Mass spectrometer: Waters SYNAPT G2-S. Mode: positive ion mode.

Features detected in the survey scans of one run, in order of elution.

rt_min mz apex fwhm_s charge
15.22 297.140 5.9e2 2 -
15.22 236.056 5.7e2 4 -
15.22 758.196 4.9e2 1 -
15.23 269.109 3.7e2 3 -
15.24 300.234 4.1e2 3 -
15.25 760.206 3.7e2 1 1
15.26 238.019 4.0e2 3 -
15.26 444.052 4.0e2 2 -
15.27 324.188 4.6e2 9 -
15.27 136.010 4.3e2 2 -
15.27 685.180 3.8e2 3 -
15.27 448.040 4.9e2 2 -
15.28 334.331 4.0e2 5 -
15.28 233.078 3.9e2 9 -
15.28 386.317 3.7e2 3 -
15.28 385.801 3.7e2 16 -
15.30 384.258 3.7e2 4 -
15.31 71.048 6.5e2 8 -
15.31 342.759 4.8e2 2 -
15.33 178.055 5.4e2 6 -
15.37 278.713 4.7e2 3 -
15.37 610.167 5.7e2 4 -
15.38 343.275 4.0e2 2 -
15.38 758.197 4.0e2 3 -
15.38 364.279 4.0e2 5 -
15.38 92.999 5.7e2 19 -
15.38 427.296 5.0e2 1 -
15.39 269.111 4.8e2 13 -
15.39 104.998 6.4e2 5 -
15.39 136.008 4.9e2 5 -
15.39 361.358 3.7e2 10 -
15.40 79.053 3.7e2 2 -
15.41 236.059 7.1e2 3 -
15.41 501.047 4.8e2 3 -
15.41 337.089 6.4e2 3 -
15.41 300.236 5.2e2 2 -
15.41 255.029 4.6e2 1 -
15.41 279.132 4.1e2 6 -
15.42 321.755 4.4e2 3 2
15.42 470.335 3.8e2 5 1
15.42 349.107 5.3e2 3 -
15.42 686.191 3.8e2 3 -
15.43 455.109 4.4e2 1 -
15.44 324.188 5.0e2 2 -
15.44 238.023 3.7e2 2 -
15.44 361.086 7.9e2 7 -
15.45 364.277 3.8e2 1 -
15.45 236.057 6.3e2 4 -
15.45 136.009 6.0e2 4 -
15.45 103.020 4.9e2 2 -
15.47 161.049 4.2e2 5 -
15.47 334.334 3.8e2 3 -
15.47 497.048 8.8e2 4 -
15.47 499.046 8.4e2 5 -
15.49 685.189 5.6e2 4 -
15.51 230.102 4.5e2 3 -
15.52 448.045 4.3e2 2 -
15.52 758.200 3.8e2 3 -
15.52 119.014 6.5e2 24 -
15.52 236.059 4.1e2 2 -
15.52 343.275 5.6e2 4 -
15.53 104.999 6.6e2 2 -
15.53 230.101 6.0e2 6 -
15.53 132.014 3.9e2 7 -
15.54 501.046 5.1e2 2 -
15.54 300.234 4.5e2 1 -
15.55 129.034 8.8e2 8 -
15.55 361.087 8.5e2 12 -
15.55 255.132 4.5e2 8 -
15.55 455.110 4.4e2 3 -
15.56 458.462 4.2e2 5 -
15.56 269.111 3.8e2 8 -
15.59 324.187 4.1e2 3 -
15.59 178.056 3.9e2 11 -
15.59 161.046 7.7e2 3 -
15.61 610.170 7.8e2 5 -
15.61 136.011 5.1e2 9 -
15.61 503.038 4.2e2 5 -
15.61 346.168 4.9e2 2 -
15.61 298.173 4.6e2 5 -
15.63 337.090 5.7e2 2 -
15.63 341.214 4.4e2 14 -
15.63 324.190 4.2e2 7 -
15.63 297.142 5.0e2 6 -
15.64 279.132 4.9e2 4 -
15.64 132.015 4.1e2 8 -
15.65 349.106 6.1e2 3 -
15.66 486.493 4.3e2 4 -
15.67 297.139 4.9e2 3 -
15.67 759.211 4.2e2 8 -
15.67 269.109 3.7e2 2 -
15.68 338.043 3.7e2 7 -
15.69 687.190 4.4e2 6 -
15.70 611.170 6.4e2 2 -
15.70 448.041 5.3e2 5 -
15.70 136.009 4.7e2 15 -
15.70 230.100 7.1e2 3 -
15.71 212.091 5.9e2 12 -
15.72 514.524 7.6e2 19 -
15.72 759.209 7.5e2 2 -
15.73 458.465 6.2e2 2 -
15.73 503.035 3.9e2 1 -
15.73 240.264 3.9e2 2 -
15.74 470.340 3.8e2 2 -
15.75 354.161 6.3e2 5 -
15.75 334.332 5.1e2 1 -
15.75 442.049 4.2e2 1 -
15.75 393.042 3.9e2 1 -
15.76 255.133 4.1e2 3 -
15.78 278.715 5.2e2 2 -
15.78 536.153 6.1e2 6 -
15.78 361.358 4.3e2 5 -
15.82 833.217 5.5e2 5 -
15.84 501.047 5.8e2 4 -
15.86 458.463 6.2e2 4 -
15.87 178.055 3.8e2 3 -
15.87 297.145 3.7e2 1 -
15.88 297.141 4.9e2 5 -
15.88 688.183 7.4e2 4 -
15.88 92.999 4.9e2 3 -
15.88 324.191 3.7e2 3 -
15.88 761.196 8.2e2 3 -
15.88 361.089 5.9e2 4 -
15.88 873.253 4.4e2 2 -
15.88 515.527 4.1e2 2 -
15.89 279.132 3.8e2 4 -
15.91 486.494 4.5e2 2 -
15.91 212.090 4.3e2 2 -
15.91 136.011 4.6e2 4 -
15.92 613.171 3.9e2 6 -
15.92 262.058 4.1e2 5 -
15.93 762.216 3.7e2 3 -
15.93 255.134 3.8e2 4 -
15.94 324.188 3.6e2 8 -
15.94 119.014 6.2e2 3 -
15.94 689.181 3.9e2 2 -
15.95 251.031 5.4e2 4 -
15.95 393.043 4.4e2 5 -
15.95 279.132 4.3e2 2 -
15.95 873.250 4.3e2 2 -
15.95 536.151 3.7e2 2 -
15.95 503.040 4.2e2 3 -
15.95 147.045 4.2e2 7 -
15.95 212.091 3.9e2 5 -
15.96 361.087 6.7e2 8 -
15.96 688.196 4.3e2 5 -
15.97 908.250 4.5e2 2 -
15.97 613.169 4.5e2 6 -
16.01 763.195 4.8e2 4 -
16.05 907.230 4.4e2 4 -
16.05 876.256 4.4e2 1 -
16.06 873.259 5.2e2 2 -
16.06 337.089 5.0e2 12 -
16.06 442.052 4.0e2 6 -
16.06 908.250 5.0e2 1 -
16.07 514.527 5.7e2 1 -
16.07 799.231 5.3e2 8 -
16.07 909.232 4.3e2 8 -
16.07 688.175 4.0e2 1 -
16.07 801.229 3.9e2 4 -
16.07 763.201 5.7e2 6 -
16.07 136.009 4.6e2 14 -
16.07 391.042 3.9e2 3 -
16.08 486.492 3.9e2 3 -
16.08 238.018 3.8e2 2 -
16.08 800.227 4.5e2 1 -
16.08 251.030 4.0e2 4 -
16.10 133.029 5.7e2 5 -
16.11 948.276 5.8e2 1 -
16.11 340.041 4.4e2 4 -
16.11 688.180 4.1e2 3 1
16.11 104.998 4.6e2 3 -
16.11 334.329 4.1e2 3 -
16.12 983.259 4.0e2 5 -
16.12 107.014 3.7e2 2 -
16.12 324.187 4.6e2 2 -
16.12 713.049 3.8e2 2 -
16.13 178.056 4.7e2 2 -
16.14 230.101 4.9e2 3 -
16.14 255.133 3.9e2 4 -
16.14 801.230 3.9e2 6 1
16.14 214.248 3.9e2 6 -
16.15 515.527 4.3e2 2 -
16.16 763.203 6.2e2 5 -
16.19 950.256 4.3e2 5 -
16.19 980.265 8.8e2 3 -
16.19 71.048 4.8e2 7 -
16.19 877.253 3.9e2 2 -
16.20 119.014 6.9e2 11 -
16.20 612.177 5.7e2 4 -
16.21 81.069 4.3e2 4 -
16.22 103.019 4.5e2 6 -
16.22 391.045 4.4e2 5 -
16.22 79.053 4.1e2 2 -
16.23 613.167 5.2e2 3 -
16.23 349.106 4.8e2 3 -
16.23 1056.282 4.4e2 4 -
16.23 951.257 4.2e2 2 -
16.23 393.043 4.1e2 7 -
16.24 337.088 4.9e2 6 -
16.24 305.300 4.1e2 2 -
16.24 279.131 4.1e2 9 -
16.24 838.209 3.9e2 4 -
16.26 877.244 7.4e2 5 1
16.27 551.618 6.0e2 6 1
16.27 355.062 5.6e2 11 -
16.27 1054.283 4.0e2 6 -
16.27 101.003 3.8e2 2 -
16.28 442.050 3.8e2 6 -
16.29 81.069 4.6e2 3 -
16.30 984.247 7.6e2 6 -
16.30 269.110 4.0e2 2 -
16.34 612.174 7.9e2 4 -
16.34 836.232 6.7e2 5 -
16.35 912.245 4.2e2 6 -
16.37 951.255 7.2e2 8 -
16.37 605.047 5.6e2 9 -
16.37 1057.262 6.5e2 5 -
16.39 103.019 5.1e2 7 -
16.40 687.190 7.5e2 2 -
16.40 214.249 4.6e2 1 -
16.41 349.106 5.1e2 14 -
16.41 985.237 4.8e2 2 -
16.41 876.250 4.1e2 3 -
16.41 1025.286 6.5e2 4 -
16.41 119.015 3.9e2 4 -
16.42 230.099 5.3e2 2 -
16.42 986.256 4.7e2 1 -
16.42 1096.291 6.3e2 1 -
16.42 874.258 5.1e2 3 -
16.42 240.264 4.9e2 2 -
16.42 912.231 6.2e2 4 1
16.42 762.190 3.7e2 10 -
16.43 334.331 5.9e2 7 -
16.45 442.051 4.4e2 11 -
16.53 986.250 6.6e2 14 -
16.53 687.193 4.0e2 9 1
16.54 1096.305 6.0e2 6 -
16.54 263.102 5.2e2 11 -
16.54 1026.286 3.9e2 9 -
16.56 129.034 7.0e2 6 -
16.58 514.519 6.9e2 4 -
16.58 550.617 6.4e2 19 -
16.58 393.042 4.3e2 4 -
16.58 951.255 4.2e2 4 1
16.58 459.467 4.0e2 3 -
16.58 912.234 3.8e2 9 -
16.59 103.019 4.7e2 15 -
16.62 1132.299 5.0e2 8 -
16.62 92.999 4.5e2 13 -
16.64 1026.274 5.0e2 12 -
16.64 338.043 4.7e2 15 -
16.64 486.498 4.3e2 6 -
16.67 1025.288 6.7e2 11 -
16.73 1171.321 8.5e2 6 -
16.76 1101.292 4.5e2 6 -
16.76 538.150 5.4e2 21 1
16.78 355.063 5.8e2 24 -
16.78 119.015 5.1e2 8 -
16.78 613.159 3.9e2 6 -
16.78 1100.283 3.8e2 5 -
16.79 281.045 3.8e2 20 -
16.81 873.252 4.3e2 11 -
16.82 240.263 6.0e2 13 -
16.82 537.158 4.5e2 9 1
16.82 349.106 4.4e2 13 -
16.82 340.040 4.0e2 22 -
16.82 1174.304 3.8e2 12 -
16.83 688.185 6.4e2 15 1
16.83 537.153 6.3e2 37 1
16.83 391.045 5.4e2 21 -
16.83 515.526 5.3e2 22 -
16.87 949.262 6.5e2 9 -
16.87 284.325 5.8e2 24 -
16.88 1023.286 7.5e2 4 1
16.88 984.265 7.1e2 7 -
16.88 450.037 4.0e2 13 -
16.89 334.331 7.3e2 9 -
16.93 908.228 7.2e2 3 -
16.95 982.242 6.6e2 4 -
16.96 835.233 4.2e2 6 -
16.96 761.212 4.3e2 7 -
16.96 1021.289 3.7e2 6 -
16.97 1097.314 7.1e2 1 -
16.98 910.230 4.5e2 4 -
16.99 1099.290 4.7e2 4 1
16.99 875.239 3.8e2 1 -
16.99 713.049 4.9e2 7 -
17.00 688.177 4.9e2 3 -
17.01 115.019 6.4e2 4 -
17.01 1173.323 6.5e2 3 -
17.01 1023.288 5.4e2 2 -
17.01 395.040 3.9e2 2 -
17.04 230.101 4.8e2 11 -
17.04 1097.309 4.8e2 5 -
17.06 448.046 4.1e2 3 -
17.06 874.255 4.0e2 5 -
17.06 609.042 3.7e2 6 -
17.06 1058.288 3.7e2 7 -
17.06 613.164 6.6e2 6 -
17.06 1095.309 5.7e2 4 1
17.07 1172.317 7.0e2 2 -
17.08 284.324 4.4e2 3 -
17.09 983.260 6.0e2 3 -
17.09 1133.299 5.7e2 4 -
17.10 263.101 4.1e2 9 -
17.16 1194.058 3.7e2 8 -
17.16 607.038 4.0e2 4 -
17.16 1025.270 3.8e2 8 -
17.20 713.048 8.2e2 3 -
17.20 1023.272 6.3e2 7 -
17.20 1133.267 5.1e2 3 1
17.22 538.150 7.4e2 8 -
17.22 242.278 5.1e2 5 -
17.22 614.165 4.0e2 9 -
17.23 1134.285 8.1e2 9 -
17.23 1058.278 4.0e2 3 -
17.23 442.050 6.2e2 6 -
17.24 450.037 4.8e2 2 -
17.24 876.241 5.0e2 2 -
17.24 950.267 4.9e2 1 -
17.25 762.199 8.4e2 17 -
17.25 1024.274 7.4e2 2 -
17.25 711.051 5.5e2 3 -
17.25 550.050 4.9e2 2 -
17.25 1095.309 3.8e2 3 -
17.25 554.042 5.2e2 2 -
17.26 1022.287 9.0e2 3 -
17.26 237.019 8.1e2 2 -
17.26 762.188 4.7e2 4 -
17.26 182.187 4.4e2 5 -
17.26 1175.305 4.2e2 9 -
17.26 346.171 7.8e2 6 -
17.26 910.236 6.3e2 4 -
17.26 119.013 5.9e2 4 -
17.26 1059.278 4.4e2 1 -
17.27 1098.303 3.9e2 3 1
17.29 538.151 8.6e2 3 -
17.29 552.044 4.5e2 3 -
17.30 442.167 4.0e2 14 -
17.30 550.615 6.2e2 7 -
17.30 1024.283 5.9e2 3 -
17.30 459.464 4.9e2 7 -
17.31 1099.282 3.7e2 2 1
17.31 1198.051 3.9e2 2 -
17.31 950.259 7.2e2 6 -
17.31 715.046 5.4e2 11 -
17.31 1023.263 4.6e2 2 -
17.31 495.045 4.0e2 2 -
17.33 984.249 6.6e2 4 -
17.33 240.264 5.3e2 5 -
17.33 487.494 5.2e2 4 -
17.33 1133.266 3.7e2 6 -
17.33 337.093 3.7e2 5 -
17.34 799.223 4.3e2 7 -
17.37 346.172 8.0e2 15 -
17.37 763.199 3.6e2 16 -
17.40 115.019 7.3e2 22 -
17.40 355.062 5.9e2 7 -
17.41 836.222 5.0e2 5 1
17.41 605.049 7.2e2 9 -
17.41 336.046 4.8e2 4 -
17.42 1096.304 8.4e2 2 -
17.42 1192.055 4.8e2 1 -
17.42 113.003 4.1e2 1 -
17.42 984.253 6.2e2 6 1
17.42 658.052 4.0e2 7 -
17.43 609.043 5.2e2 6 -
17.43 835.208 4.5e2 3 -
17.43 92.999 5.0e2 14 -
17.43 71.048 4.2e2 3 -
17.46 281.045 4.0e2 13 -
17.47 1058.270 7.8e2 4 -
17.47 515.525 7.8e2 21 -
17.47 607.045 6.9e2 8 -
17.47 1196.051 4.6e2 3 -
17.47 947.250 6.9e2 3 -
17.47 713.055 4.8e2 2 -
17.48 799.228 7.4e2 3 -
17.48 875.255 4.4e2 2 -
17.48 242.281 4.1e2 4 -
17.50 950.251 5.8e2 2 -
17.50 1023.291 5.3e2 4 -
17.50 495.054 4.1e2 2 -
17.50 688.182 8.6e2 35 -
17.51 1024.279 7.7e2 12 -
17.51 338.043 5.9e2 6 -
17.51 554.042 4.0e2 9 -
17.52 1194.050 5.0e2 4 -
17.52 605.055 4.3e2 1 -
17.53 263.099 5.0e2 7 -
17.53 660.054 4.6e2 1 -
17.53 1132.304 4.4e2 3 -
17.55 603.046 3.8e2 2 1
17.55 605.048 6.7e2 7 -
17.55 609.042 4.4e2 4 -
17.57 554.045 4.8e2 8 -
17.57 688.192 4.7e2 4 -
17.57 836.207 4.7e2 2 -
17.59 1194.062 5.6e2 7 -
